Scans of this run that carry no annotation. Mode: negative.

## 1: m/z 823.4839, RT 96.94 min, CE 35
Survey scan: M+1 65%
494.4127 478
623.1425 203
728.7355 253
774.4431 346
778.5535 410
786.5580 386
787.6133 703
788.7529 999
805.1518 226
806.3310 287

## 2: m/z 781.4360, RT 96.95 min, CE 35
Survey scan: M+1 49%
319.2479 65
457.3718 140
475.2755 138
513.4671 102
717.4683 110
726.6418 67
735.0660 396
735.7065 999
762.7004 145
763.6866 270

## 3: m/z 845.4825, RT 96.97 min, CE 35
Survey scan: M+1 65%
535.5758 46
553.5168 171
681.5912 61
699.5381 999
781.0920 75

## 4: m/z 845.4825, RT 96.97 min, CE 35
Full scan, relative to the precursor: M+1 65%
535.5251 33
553.5357 139
554.6259 52
681.5333 79
682.7061 23
699.5580 999
700.5641 393

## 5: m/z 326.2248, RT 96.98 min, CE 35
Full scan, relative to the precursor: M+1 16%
135.0327 999
174.1083 302
175.1418 196
189.1218 344
239.1729 62
242.2455 312
257.2125 344
258.2652 78
307.6948 45
308.3530 79

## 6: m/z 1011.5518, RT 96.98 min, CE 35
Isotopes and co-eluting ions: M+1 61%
477.5717 376
570.4075 153
693.8663 560
754.2178 575
766.3203 177
968.2771 826
976.6101 194
992.5750 212
993.9945 999
995.2268 380

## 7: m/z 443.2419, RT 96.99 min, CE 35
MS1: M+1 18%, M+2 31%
145.0220 217
353.3914 485
387.4672 999
388.1933 262
389.3432 400
397.1615 347
399.2111 587
407.3324 352
415.2984 180
425.3742 864

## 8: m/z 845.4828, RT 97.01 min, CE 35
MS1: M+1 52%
535.5478 47
553.5708 125
554.5754 54
681.5576 56
682.5636 24
699.5333 999
700.5428 387

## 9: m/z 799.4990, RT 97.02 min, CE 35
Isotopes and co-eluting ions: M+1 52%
285.2704 31
413.3126 561
431.3434 323
486.7991 58
487.4922 899
505.3458 999
725.6283 94
753.4736 47
755.1650 36
781.5612 47

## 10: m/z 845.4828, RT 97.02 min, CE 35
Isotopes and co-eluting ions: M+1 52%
536.6204 28
553.5300 62
554.5651 127
682.6253 41
699.7138 265
700.5544 999
701.5859 229

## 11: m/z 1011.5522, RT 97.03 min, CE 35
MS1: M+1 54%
568.0656 271
682.3892 749
709.1578 522
729.4711 310
840.6183 412
925.7113 332
965.5304 460
971.7598 999
983.0034 325
994.5187 781

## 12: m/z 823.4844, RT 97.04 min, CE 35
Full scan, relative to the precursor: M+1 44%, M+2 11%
365.3118 765
496.0162 442
703.3630 558
760.7628 462
786.6308 437
787.5203 999
789.5261 408
790.6509 455
806.9604 789
808.4368 541

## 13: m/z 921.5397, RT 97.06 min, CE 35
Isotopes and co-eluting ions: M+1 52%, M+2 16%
413.1199 33
433.3946 64
487.2676 74
489.5099 71
505.4067 106
507.3718 138
757.6655 71
775.0400 186
775.6645 999
903.6510 33

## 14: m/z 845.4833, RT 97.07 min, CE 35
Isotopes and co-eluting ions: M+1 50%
536.4868 33
553.6273 70
554.5603 121
555.6747 31
682.0102 34
682.6658 37
699.6849 265
700.5781 999
701.5456 235

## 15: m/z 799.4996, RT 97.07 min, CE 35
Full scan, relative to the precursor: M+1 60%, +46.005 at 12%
311.2808 63
413.2656 445
431.4006 256
487.4454 780
505.4483 999
625.0228 40
725.5776 69
753.5023 53
763.2975 62
781.1885 77

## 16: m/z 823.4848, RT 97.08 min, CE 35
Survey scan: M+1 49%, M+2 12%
481.4609 408
494.2183 343
495.2704 568
775.7957 293
786.6703 395
787.6956 319
788.7249 352
789.4308 563
801.9548 304
807.6199 999

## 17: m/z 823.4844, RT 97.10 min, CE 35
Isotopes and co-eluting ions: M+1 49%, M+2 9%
511.2358 141
715.7331 145
754.5306 203
771.9818 135
777.3545 418
786.6532 580
787.5704 999
794.7946 142
795.8934 171
805.2166 992

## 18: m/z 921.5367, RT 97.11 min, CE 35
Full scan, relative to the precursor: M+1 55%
413.2941 53
415.2486 42
431.4424 40
433.2441 61
487.4895 56
489.3609 67
505.4631 52
507.4612 104
757.5351 62
775.5955 999

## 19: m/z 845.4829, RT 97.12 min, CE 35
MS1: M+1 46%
535.6169 31
536.5466 31
553.5190 67
554.5765 105
555.5704 28
682.5667 58
699.6500 294
700.5772 999
701.6509 244

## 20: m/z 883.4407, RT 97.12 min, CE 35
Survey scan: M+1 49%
573.6374 43
591.5157 66
719.5270 223
737.6453 999
738.5738 21
865.4514 23

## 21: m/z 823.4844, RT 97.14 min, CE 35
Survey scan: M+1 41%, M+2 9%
527.5027 562
605.5578 362
755.4960 564
777.3666 936
779.1198 458
786.6492 857
787.6859 526
804.3084 999
805.6566 681
808.5856 496

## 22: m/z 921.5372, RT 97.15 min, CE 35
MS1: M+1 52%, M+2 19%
413.4136 51
415.3641 28
431.4230 36
433.3144 71
487.4201 64
489.4007 54
505.3315 97
507.4611 121
757.5290 53
775.5450 999

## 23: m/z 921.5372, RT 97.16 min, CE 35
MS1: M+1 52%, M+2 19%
431.4788 51
433.3198 62
487.3680 66
489.4598 75
505.4617 124
507.5461 90
508.3988 55
758.6545 65
775.5472 695
776.5588 999

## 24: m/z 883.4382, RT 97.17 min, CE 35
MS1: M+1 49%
573.4811 58
591.5017 65
719.4915 178
737.5117 999
865.4444 32

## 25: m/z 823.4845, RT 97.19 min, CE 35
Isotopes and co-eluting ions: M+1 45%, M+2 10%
521.5195 246
563.1885 200
689.5236 241
776.7787 612
777.5078 473
786.1538 218
786.7968 528
787.7076 999
804.9175 305
805.8647 463

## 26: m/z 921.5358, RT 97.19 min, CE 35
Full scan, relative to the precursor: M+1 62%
415.4561 76
431.3338 47
433.2987 48
487.3327 80
489.4835 83
505.3466 143
507.4849 116
757.4982 51
775.5669 999
776.6830 581

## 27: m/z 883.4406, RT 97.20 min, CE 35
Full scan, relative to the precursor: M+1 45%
573.4576 57
591.5486 85
719.5087 172
737.5303 999
865.5341 28

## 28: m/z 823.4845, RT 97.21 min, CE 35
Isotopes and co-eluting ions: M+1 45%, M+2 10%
494.1836 325
501.7499 286
556.4875 259
729.7340 295
773.8657 287
779.2755 999
782.9393 313
788.6165 515
789.7161 325
790.6045 639

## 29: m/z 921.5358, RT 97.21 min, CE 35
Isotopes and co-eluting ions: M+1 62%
413.3127 67
432.2484 62
506.3842 78
507.4166 66
508.4077 108
758.6058 131
759.7238 59
775.6592 282
776.6069 999
777.5536 405

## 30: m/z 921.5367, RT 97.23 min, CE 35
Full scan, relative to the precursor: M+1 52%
413.3765 54
431.4288 61
487.4036 100
489.3988 80
505.4010 103
506.4330 57
507.4284 127
757.5552 51
775.5723 999
776.6376 508

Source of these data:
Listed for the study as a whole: Petroselinum crispum, blank sample
Instrument: LTQ-FT (Thermo Fisher Scientific)
Run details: organism: Petroselinum crispum; cultivar: Paramount; tissue: shoot; treatment: cultivation shelf grown, 34S labeled
Project: LC-MS analysis of parsley
